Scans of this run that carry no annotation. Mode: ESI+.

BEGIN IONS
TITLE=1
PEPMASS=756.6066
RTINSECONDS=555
756.608 100
696.585 29
416.322 1
397.289 2
355.255 1
337.242 18
END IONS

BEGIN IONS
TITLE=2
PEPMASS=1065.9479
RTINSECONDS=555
1065.944 35
1006.479 2
675.670 33
675.627 3
658.654 5
640.628 68
408.307 2
392.282 2
391.284 100
360.343 4
279.160 5
167.033 3
149.020 7
END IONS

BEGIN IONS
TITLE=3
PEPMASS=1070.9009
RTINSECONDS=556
1070.895 100
680.621 93
413.266 79
END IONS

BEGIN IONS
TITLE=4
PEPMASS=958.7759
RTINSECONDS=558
958.772 51
680.623 100
663.450 2
301.141 26
END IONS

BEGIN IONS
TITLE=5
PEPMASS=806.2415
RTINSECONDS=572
806.237 95
743.465 45
721.476 43
613.893 63
502.698 19
501.696 100
500.692 14
415.269 15
414.272 14
371.100 25
357.072 12
356.073 16
355.070 34
281.049 16
END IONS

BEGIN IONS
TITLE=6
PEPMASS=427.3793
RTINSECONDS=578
427.383 96
383.179 37
367.055 9
367.034 16
366.931 11
355.875 14
344.989 39
341.134 26
323.035 22
262.983 13
185.115 100
149.022 14
139.110 13
105.031 28
END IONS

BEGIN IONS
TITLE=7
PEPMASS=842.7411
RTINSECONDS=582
842.730 100
795.566 20
784.578 21
782.492 33
738.475 23
445.112 26
373.097 23
372.106 31
371.105 47
357.071 15
356.092 14
356.065 17
355.068 51
281.053 20
END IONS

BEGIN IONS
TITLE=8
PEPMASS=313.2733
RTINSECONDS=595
313.275 9
296.194 2
281.245 2
271.938 3
269.035 3
239.070 4
205.086 27
149.023 100
91.055 71
65.039 2
END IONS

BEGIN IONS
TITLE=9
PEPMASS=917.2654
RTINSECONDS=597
917.267 100
446.123 7
445.121 11
431.088 6
430.089 7
429.089 11
373.101 11
372.101 13
371.102 25
357.069 11
356.070 13
355.070 26
341.018 8
281.050 12
END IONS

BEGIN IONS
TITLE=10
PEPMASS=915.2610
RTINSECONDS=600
915.265 100
855.512 4
855.438 4
855.348 4
445.118 25
429.092 21
415.028 4
371.102 43
355.070 43
341.014 10
297.081 8
281.050 17
266.997 7
223.059 5
END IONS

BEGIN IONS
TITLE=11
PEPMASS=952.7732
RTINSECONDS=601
952.777 100
845.545 6
503.104 4
446.124 6
445.122 17
430.091 5
429.090 14
372.104 8
371.102 30
356.073 7
355.070 32
341.019 10
281.051 10
266.998 4
END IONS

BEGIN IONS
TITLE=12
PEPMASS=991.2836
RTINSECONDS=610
991.283 100
447.120 4
446.119 5
445.120 8
430.089 5
429.089 8
373.099 7
372.102 9
371.102 18
357.068 6
356.070 8
355.070 18
341.019 6
281.051 6
END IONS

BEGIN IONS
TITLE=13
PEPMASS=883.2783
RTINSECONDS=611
883.277 100
613.891 2
612.883 5
611.879 9
610.872 8
609.861 1
581.835 4
580.828 10
579.823 16
578.817 15
577.807 2
END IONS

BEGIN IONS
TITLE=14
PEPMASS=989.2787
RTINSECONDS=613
989.282 100
929.367 7
822.475 11
503.117 11
445.123 22
429.085 26
372.102 11
371.102 57
356.064 7
355.070 62
341.021 20
297.081 7
281.053 21
223.061 10
END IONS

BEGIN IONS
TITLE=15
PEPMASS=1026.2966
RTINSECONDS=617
1026.293 100
519.138 4
503.106 9
445.120 28
429.090 26
372.100 5
371.101 47
356.071 5
355.070 47
341.018 16
297.082 5
281.050 14
267.001 6
223.064 4
END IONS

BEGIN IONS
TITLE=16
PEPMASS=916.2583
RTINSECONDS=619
916.262 3
614.894 4
613.890 33
612.886 88
611.880 100
610.871 9
END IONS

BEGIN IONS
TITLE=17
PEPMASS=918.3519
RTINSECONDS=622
918.353 100
915.424 2
615.896 2
614.900 20
613.892 74
612.887 20
611.929 3
END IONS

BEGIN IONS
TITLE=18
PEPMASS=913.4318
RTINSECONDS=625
910.414 2
614.895 2
613.892 19
612.886 39
611.880 65
610.874 89
609.868 100
608.861 87
607.854 10
END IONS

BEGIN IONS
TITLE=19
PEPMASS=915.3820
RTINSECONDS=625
912.415 3
614.896 7
613.892 40
612.886 78
611.880 100
610.873 93
609.869 18
END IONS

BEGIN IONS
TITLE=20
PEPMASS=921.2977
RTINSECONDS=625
921.304 100
633.857 1
632.856 1
616.902 11
615.898 13
614.896 8
613.892 3
612.886 1
611.881 1
END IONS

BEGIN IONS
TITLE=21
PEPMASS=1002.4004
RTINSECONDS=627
984.334 2
943.789 3
921.352 3
920.288 100
917.284 10
917.250 3
613.887 3
102.127 27
END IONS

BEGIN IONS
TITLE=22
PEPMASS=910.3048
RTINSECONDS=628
910.305 100
613.889 1
612.892 3
611.880 5
610.874 7
609.868 9
608.861 10
607.855 13
606.850 14
605.843 11
604.836 1
END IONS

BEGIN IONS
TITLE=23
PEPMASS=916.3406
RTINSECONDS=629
916.342 100
614.896 2
613.892 14
612.888 36
611.881 39
610.872 4
END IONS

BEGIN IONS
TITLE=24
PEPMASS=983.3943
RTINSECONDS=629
983.409 100
966.663 5
944.588 6
925.300 11
924.344 7
924.313 11
923.511 5
923.381 4
923.353 7
923.314 37
920.608 12
917.270 7
611.885 8
88.114 7
END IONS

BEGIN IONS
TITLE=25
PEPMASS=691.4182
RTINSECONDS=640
691.418 38
413.267 100
301.141 31
END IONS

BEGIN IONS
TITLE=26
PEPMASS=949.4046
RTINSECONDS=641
949.405 100
646.956 1
645.949 15
644.942 27
643.946 2
614.887 1
613.890 8
612.884 13
END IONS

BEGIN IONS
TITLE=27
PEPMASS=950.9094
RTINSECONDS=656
950.906 100
872.705 1
579.551 2
579.529 5
560.544 2
330.764 1
102.127 12
102.091 1
101.113 1
100.110 1
88.113 1
60.085 1
END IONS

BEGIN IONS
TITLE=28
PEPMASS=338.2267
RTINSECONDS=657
338.223 100
321.318 7
321.264 4
321.209 3
303.305 4
279.156 5
279.060 2
277.959 3
256.258 2
205.091 3
149.024 7
60.082 19
60.066 15
59.062 78
END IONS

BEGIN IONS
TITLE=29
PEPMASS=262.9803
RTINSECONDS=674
262.981 100
203.118 13
203.105 7
203.087 6
203.074 7
162.006 6
143.056 17
143.035 15
132.137 63
104.991 35
101.948 9
101.009 13
98.976 12
86.101 5
END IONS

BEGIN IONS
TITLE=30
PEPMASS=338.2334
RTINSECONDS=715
321.322 7
321.264 4
303.308 3
280.101 3
279.156 8
278.958 3
256.260 4
233.973 3
205.083 3
149.022 8
88.111 4
60.083 20
60.065 18
59.062 100
END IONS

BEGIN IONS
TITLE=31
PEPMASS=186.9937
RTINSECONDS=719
186.993 80
169.965 79
169.087 9
145.963 26
145.098 13
127.955 49
123.081 6
113.974 14
113.951 5
104.992 100
88.112 5
88.022 10
85.946 6
54.940 10
END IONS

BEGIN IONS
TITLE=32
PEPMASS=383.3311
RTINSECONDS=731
383.331 100
301.141 94
END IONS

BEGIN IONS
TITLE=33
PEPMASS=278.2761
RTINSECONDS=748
218.068 2
205.086 25
158.012 18
149.023 100
121.029 4
98.976 8
END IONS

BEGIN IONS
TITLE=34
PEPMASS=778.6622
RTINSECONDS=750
778.656 100
761.662 8
761.621 10
743.621 88
725.615 9
718.797 4
579.528 4
491.332 6
489.321 4
473.331 23
461.293 4
237.039 4
221.048 15
193.016 3
END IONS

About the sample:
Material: lipid standards
Method: reversed-phase LC-MS QTOF positive mode
Run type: standard
Data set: Metabolomics Workbench ST000744 - GNPS - Metabolomics of intensive weight management clinic (IWMC) weight loss
